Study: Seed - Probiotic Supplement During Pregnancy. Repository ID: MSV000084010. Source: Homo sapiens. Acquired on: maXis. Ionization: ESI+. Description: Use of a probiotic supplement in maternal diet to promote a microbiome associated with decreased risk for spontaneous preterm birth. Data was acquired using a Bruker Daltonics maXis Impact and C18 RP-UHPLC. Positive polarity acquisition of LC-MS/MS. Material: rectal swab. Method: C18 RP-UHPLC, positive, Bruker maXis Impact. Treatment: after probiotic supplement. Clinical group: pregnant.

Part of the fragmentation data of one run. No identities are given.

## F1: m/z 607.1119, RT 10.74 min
87.0419; I=63
99.0777; I=31
101.0959; I=16
115.0734; I=45
115.9620; I=14
117.0889; I=100
117.9570; I=29
157.1201; I=41
175.1296; I=61
233.1728; I=32
260.2356; I=13
604.4069; I=14
605.3111; I=14
605.4248; I=42

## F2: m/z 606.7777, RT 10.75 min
79.0635; I=20
87.0423; I=52
97.0628; I=14
97.0969; I=12
99.0792; I=37
101.0944; I=18
108.0840; I=26
115.0729; I=70
115.9641; I=30
117.0902; I=100
117.9586; I=41
119.9535; I=22
137.1075; I=13
157.1202; I=25
175.1320; I=64
176.1364; I=21
233.1742; I=16
251.1839; I=12
260.2379; I=13

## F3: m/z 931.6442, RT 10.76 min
99.0799; I=1
418.7813; I=1
447.3034; I=1
679.4552; I=1
737.5028; I=1
795.5517; I=1
853.5834; I=1
931.6470; I=100

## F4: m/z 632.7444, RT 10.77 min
115.9618; I=2
174.0697; I=2
247.0448; I=4
249.0567; I=3
307.1034; I=3
319.1877; I=2
365.1446; I=4
423.1864; I=3
447.2921; I=2
505.3275; I=3
539.2746; I=2
563.3788; I=4
621.4182; I=3
628.7599; I=3
629.0935; I=42
629.3568; I=2
629.4274; I=100
629.7628; I=78
630.1001; I=23
630.4334; I=7

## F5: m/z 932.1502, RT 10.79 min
117.9562; I=1
215.1431; I=1
447.2902; I=1
621.4130; I=1
932.1495; I=100

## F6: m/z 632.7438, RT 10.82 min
191.0190; I=2
203.0905; I=2
231.0522; I=2
249.0620; I=3
264.2653; I=2
289.0940; I=2
307.1041; I=3
319.1825; I=4
365.1386; I=3
423.1912; I=2
505.3340; I=4
563.3721; I=3
621.4254; I=5
628.7642; I=2
629.0921; I=37
629.4285; I=100
629.7617; I=53
630.0969; I=18
630.4345; I=4
630.7645; I=2

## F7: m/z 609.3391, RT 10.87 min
87.0419; I=4
97.0655; I=2
115.0730; I=3
115.9633; I=2
117.0896; I=4
117.9583; I=4
157.1210; I=3
175.1358; I=3
355.0714; I=2
606.4989; I=3
607.3257; I=38
607.4849; I=2
609.3389; I=100

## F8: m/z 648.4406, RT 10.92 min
115.9633; I=2
117.0886; I=3
118.0946; I=1
119.9547; I=2
204.0887; I=1
218.0144; I=1
232.1111; I=1
247.0486; I=1
249.0548; I=1
313.2013; I=1
337.1028; I=42
338.1088; I=6
438.2858; I=2
447.2948; I=1
496.3288; I=1
505.3325; I=2
564.3683; I=1
648.4411; I=100

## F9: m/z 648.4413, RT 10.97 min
99.0780; I=1
115.9613; I=1
117.0897; I=1
117.9590; I=1
155.0751; I=1
174.0697; I=1
189.0096; I=1
203.0908; I=1
232.1116; I=1
249.0580; I=1
261.1328; I=1
307.0977; I=1
337.1031; I=13
338.1073; I=2
389.2526; I=1
409.2678; I=1
438.2805; I=1
438.7928; I=1
447.2938; I=1
467.3080; I=1
563.3815; I=1
621.4166; I=1
648.4412; I=100

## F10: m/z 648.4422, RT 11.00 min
115.9603; I=1
117.0872; I=1
117.9584; I=1
174.0703; I=1
175.0722; I=1
175.1325; I=1
191.0170; I=1
203.0914; I=1
232.1103; I=1
249.0593; I=1
305.0865; I=1
331.2046; I=1
337.1038; I=11
338.1103; I=1
365.1480; I=1
389.2499; I=1
409.2680; I=1
447.2934; I=1
505.3317; I=1
563.3794; I=1
621.4221; I=2
648.4414; I=100

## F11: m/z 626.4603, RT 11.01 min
117.0897; I=3
477.0001; I=2
477.9897; I=2
478.9904; I=3
540.0056; I=3
541.0071; I=10
542.0137; I=2
559.0236; I=3
622.0325; I=2
623.0327; I=100
624.0343; I=29

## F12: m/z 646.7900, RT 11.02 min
115.9620; I=17
117.9570; I=10
155.0768; I=19
174.0707; I=33
175.1321; I=11
204.0874; I=11
232.1121; I=34
233.1111; I=16
249.0621; I=16
261.1334; I=13
290.1542; I=11
307.1058; I=13
337.1036; I=100
338.1031; I=10
365.1437; I=10
380.2415; I=16
389.2505; I=11
438.2877; I=16
438.7929; I=10
447.2909; I=29
467.3116; I=15
467.7992; I=11
496.3357; I=11
505.3347; I=13
539.2694; I=11
563.3791; I=18
597.2983; I=11
621.4212; I=13

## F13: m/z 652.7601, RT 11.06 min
115.9634; I=4
174.0723; I=4
191.0205; I=4
203.0926; I=6
207.0144; I=4
209.0315; I=6
247.0456; I=5
249.0643; I=8
289.0962; I=4
305.0882; I=6
307.1029; I=8
337.1028; I=100
338.1081; I=15
365.1438; I=5
389.2479; I=3
423.1936; I=4
447.2935; I=4
563.3773; I=11
564.3774; I=5
597.3106; I=4
621.4205; I=9
622.4150; I=4
648.4365; I=4
648.7793; I=3
649.1113; I=28
649.4448; I=47
649.7795; I=18
650.1129; I=10

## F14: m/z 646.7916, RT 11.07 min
117.9579; I=10
157.1021; I=8
174.0681; I=11
202.0900; I=8
232.1116; I=13
247.0440; I=10
249.0658; I=9
261.1346; I=17
313.1999; I=10
337.1026; I=100
351.2259; I=10
371.2414; I=8
380.2502; I=8
389.2502; I=15
409.2596; I=8
409.7692; I=8
438.2818; I=13
447.2942; I=27
467.3036; I=12
505.3319; I=19
555.3732; I=10
621.4261; I=18

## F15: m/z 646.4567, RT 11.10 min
115.9654; I=14
117.0877; I=21
117.9585; I=18
174.0720; I=16
175.1310; I=18
203.0919; I=36
249.0585; I=11
255.2325; I=11
261.1327; I=23
313.1945; I=10
337.1048; I=100
371.2421; I=12
389.2449; I=14
409.2646; I=26
438.2935; I=23
438.7885; I=22
447.2931; I=28
563.3755; I=35
643.4393; I=16
643.5062; I=13

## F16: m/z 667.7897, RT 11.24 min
389.2477; I=1
664.4658; I=1
665.5302; I=1
665.9600; I=1
666.2063; I=1
667.7888; I=100

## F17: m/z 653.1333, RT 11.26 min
87.0407; I=3
99.0792; I=6
108.0844; I=5
117.0894; I=5
119.9544; I=4
137.1047; I=3
157.1191; I=4
175.1322; I=4
231.1626; I=3
247.0451; I=3
317.1738; I=4
337.1042; I=100
338.1053; I=13
339.1145; I=6
447.2954; I=4
505.3344; I=8
621.4117; I=3
650.1284; I=3
651.4470; I=15
651.5192; I=3

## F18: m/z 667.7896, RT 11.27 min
666.2128; I=1
667.7892; I=100

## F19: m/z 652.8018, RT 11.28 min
108.0840; I=13
115.0751; I=5
117.0893; I=7
137.1040; I=6
175.1309; I=11
233.1743; I=3
313.2026; I=4
337.1035; I=100
338.1086; I=17
389.2571; I=11
447.2920; I=7
448.3005; I=4
496.3256; I=3
505.3325; I=12
563.3826; I=5
565.4516; I=3
621.4207; I=8
649.4489; I=5
649.7822; I=4

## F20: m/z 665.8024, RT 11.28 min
115.9638; I=21
117.0895; I=46
175.1318; I=18
191.0194; I=16
351.2278; I=27
380.2434; I=19
389.2539; I=35
409.2677; I=29
409.7657; I=24
438.2884; I=30
447.2890; I=27
467.3081; I=26
467.8237; I=18
496.3266; I=30
496.8324; I=23
621.4130; I=25
662.5593; I=16
662.8137; I=22
663.4659; I=100

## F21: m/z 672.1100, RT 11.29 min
174.0708; I=2
247.0482; I=2
305.0828; I=2
307.1036; I=2
337.1020; I=5
365.1311; I=2
481.2292; I=2
505.3482; I=4
561.3575; I=2
621.4226; I=3
667.7823; I=3
668.1240; I=18
668.3725; I=2
668.4572; I=95
668.7910; I=100
669.1243; I=42
669.4626; I=10
672.1126; I=9

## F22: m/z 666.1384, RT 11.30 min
380.2429; I=28
389.2498; I=37
409.2657; I=40
409.7665; I=37
438.2867; I=68
447.2947; I=67
467.3088; I=100
496.8259; I=51
505.3363; I=29
563.3800; I=41
621.4080; I=38
662.4681; I=30
662.5662; I=27
662.8024; I=31
663.4605; I=100
664.4728; I=26
666.1345; I=46

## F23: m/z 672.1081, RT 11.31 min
249.0573; I=2
481.2354; I=2
621.4202; I=2
667.7891; I=7
668.1210; I=20
668.4557; I=100
668.7139; I=2
668.7921; I=88
669.1263; I=49
669.4574; I=10
669.7905; I=3
672.1144; I=10

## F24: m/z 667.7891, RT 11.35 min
666.2026; I=1
667.7888; I=100

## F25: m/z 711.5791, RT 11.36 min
129.9861; I=3
365.1359; I=4
366.1376; I=4
667.4589; I=10
667.7916; I=8
668.4647; I=3
708.4979; I=3
709.1697; I=8
709.4855; I=3
709.5244; I=4
709.5671; I=3
711.5765; I=100

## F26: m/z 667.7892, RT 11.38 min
496.2701; I=1
666.2063; I=1
667.7891; I=100

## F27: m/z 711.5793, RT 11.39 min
117.9596; I=4
365.1355; I=3
495.2592; I=7
551.3264; I=4
641.4498; I=5
647.4112; I=5
667.4596; I=19
667.7943; I=6
668.1182; I=5
668.4555; I=3
687.4750; I=5
708.5146; I=3
709.1649; I=4
709.4910; I=3
709.5643; I=4
711.5742; I=100

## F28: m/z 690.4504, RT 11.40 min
667.4537; I=38
667.7875; I=29
668.1242; I=23
668.4557; I=10
668.7952; I=7
669.1326; I=2
686.4328; I=10
686.8014; I=5
687.1365; I=14
687.4454; I=100
687.8006; I=5
688.1346; I=3
688.4507; I=21

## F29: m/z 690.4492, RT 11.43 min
90.9744; I=4
158.9628; I=4
330.8436; I=3
337.1010; I=4
667.4547; I=69
667.7900; I=79
668.1249; I=59
668.4565; I=28
668.7949; I=17
669.4504; I=3
686.4562; I=7
686.8009; I=29
687.1367; I=70
687.3739; I=4
687.4631; I=100
687.8068; I=36
688.1418; I=17
688.4619; I=14
688.8168; I=4

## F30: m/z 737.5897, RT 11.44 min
129.9859; I=7
158.9548; I=4
226.9505; I=4
365.1355; I=3
667.4547; I=4
667.7849; I=5
686.8156; I=4
737.5944; I=100

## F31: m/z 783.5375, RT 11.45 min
117.9570; I=3
337.0994; I=4
667.4402; I=4
667.7885; I=11
668.1246; I=4
764.1959; I=14
764.5256; I=20
764.8524; I=14
765.1876; I=5
779.8686; I=7
781.1909; I=8
781.6147; I=31
783.5382; I=100

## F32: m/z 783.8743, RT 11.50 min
158.9634; I=2
667.7925; I=2
764.1910; I=7
764.5251; I=7
764.8564; I=5
765.2048; I=2
780.5181; I=2
781.1869; I=3
781.6123; I=3
782.1864; I=3
783.8739; I=100

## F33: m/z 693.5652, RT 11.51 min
158.9600; I=3
226.9493; I=4
337.0991; I=3
667.4525; I=14
667.7901; I=20
668.1241; I=18
668.4619; I=7
668.7883; I=2
691.4617; I=8
691.5559; I=4
691.8046; I=5
693.5671; I=100

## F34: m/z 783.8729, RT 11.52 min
226.9515; I=3
265.9592; I=2
667.4603; I=2
687.4811; I=2
764.1641; I=2
764.2051; I=4
764.5299; I=4
764.8546; I=4
765.2016; I=3
780.8569; I=2
781.1974; I=4
781.6127; I=1
782.2018; I=2
783.8725; I=100

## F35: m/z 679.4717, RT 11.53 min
175.1286; I=10
216.9196; I=7
337.1041; I=33
338.1083; I=9
350.2079; I=7
365.1357; I=100
366.1397; I=30
380.2484; I=22
389.2548; I=10
409.2643; I=7
409.7601; I=10
438.2857; I=34
438.7853; I=11
447.2942; I=10
467.3089; I=27
467.8179; I=12
468.3101; I=9
496.8348; I=11
554.8710; I=6
603.9130; I=8
609.3452; I=8
612.4155; I=6
621.4185; I=8
676.7837; I=63
677.1183; I=62
677.4599; I=57
677.7919; I=18
679.4637; I=7

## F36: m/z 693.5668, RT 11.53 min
216.9131; I=3
226.9476; I=5
337.1129; I=3
667.4483; I=13
667.7897; I=22
668.1253; I=11
668.4582; I=3
691.4597; I=8
691.7928; I=11
693.5651; I=100

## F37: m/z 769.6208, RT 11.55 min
216.9193; I=4
226.9533; I=1
337.1041; I=2
686.7902; I=1
765.8563; I=1
766.1974; I=1
766.5161; I=1
769.6200; I=100

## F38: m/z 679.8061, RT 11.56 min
175.1316; I=15
186.1212; I=9
233.1737; I=10
331.2077; I=11
337.1039; I=49
338.1088; I=14
365.1357; I=100
366.1402; I=32
371.2400; I=8
380.2408; I=13
380.7479; I=15
389.2540; I=15
408.2558; I=16
409.2688; I=15
409.7650; I=10
437.2769; I=9
438.2854; I=23
438.7881; I=8
447.2943; I=7
467.3086; I=10
496.3284; I=16
496.8313; I=7
505.3500; I=9
525.3520; I=13
676.7841; I=46
677.1204; I=40
677.4544; I=39
678.1194; I=7

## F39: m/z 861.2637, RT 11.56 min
90.9757; I=3
129.9889; I=4
216.9197; I=3
218.9206; I=4
686.8140; I=3
857.6673; I=5
858.6791; I=7
861.2632; I=100

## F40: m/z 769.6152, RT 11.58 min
158.9637; I=2
216.9212; I=1
226.9510; I=1
687.4819; I=1
765.8542; I=2
766.1993; I=1
769.6191; I=100

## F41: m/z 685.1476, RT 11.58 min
129.9858; I=37
226.9500; I=40
351.2241; I=53
380.7531; I=35
389.2484; I=54
409.2700; I=40
438.2880; I=36
447.2937; I=48
467.2996; I=35
467.8054; I=40
496.3337; I=34
662.9186; I=36
667.7847; I=50
679.4571; I=44
681.5621; I=100
681.8252; I=37
681.9557; I=44
682.5760; I=99
683.5746; I=39

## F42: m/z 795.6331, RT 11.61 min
64.9754; I=2
90.9764; I=3
158.9626; I=3
216.9240; I=2
226.9472; I=3
686.7996; I=5
687.1283; I=3
687.4616; I=4
687.8101; I=3
793.2192; I=2
793.5469; I=2
795.6376; I=100

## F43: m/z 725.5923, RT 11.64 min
158.9607; I=1
216.9241; I=2
226.9497; I=1
685.4374; I=4
686.4384; I=1
686.8010; I=2
687.1380; I=3
687.4792; I=2
687.8160; I=1
723.5798; I=1
723.9940; I=3
725.5931; I=100

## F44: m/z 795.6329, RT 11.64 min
90.9756; I=2
216.9232; I=2
226.9491; I=4
337.1059; I=2
686.7889; I=3
687.1348; I=6
687.4675; I=1
687.8050; I=1
795.6348; I=100

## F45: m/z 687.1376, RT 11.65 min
685.4351; I=1
687.1370; I=100

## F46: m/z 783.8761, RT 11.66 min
226.9502; I=1
438.2866; I=1
505.3386; I=1
525.8519; I=1
686.8102; I=3
687.1396; I=3
687.4769; I=1
764.1927; I=1
764.8562; I=1
781.2004; I=1
781.8656; I=1
782.1890; I=1
783.8740; I=100

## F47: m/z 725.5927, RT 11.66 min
132.9847; I=1
216.9229; I=1
226.9475; I=1
265.9609; I=1
685.4351; I=2
686.4357; I=1
686.8145; I=2
687.1362; I=3
687.4814; I=1
687.8052; I=1
721.9827; I=1
723.9934; I=1
725.5928; I=100

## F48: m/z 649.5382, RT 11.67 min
158.9628; I=7
216.9210; I=4
337.1047; I=73
338.1115; I=11
647.4440; I=4
649.5392; I=100

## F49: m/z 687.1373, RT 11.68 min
685.4365; I=1
687.1370; I=100

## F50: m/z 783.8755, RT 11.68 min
216.9205; I=1
226.9503; I=1
252.8804; I=1
438.2888; I=1
467.2986; I=1
686.8040; I=2
687.1349; I=3
687.4665; I=2
687.8022; I=1
764.5246; I=1
765.1920; I=1
781.1818; I=1
781.6196; I=1
782.1920; I=1
783.8746; I=100

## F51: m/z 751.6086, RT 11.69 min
90.9748; I=2
226.9510; I=3
365.1342; I=2
686.7998; I=5
687.1327; I=5
687.4699; I=2
730.8177; I=2
749.5953; I=2
751.6091; I=100
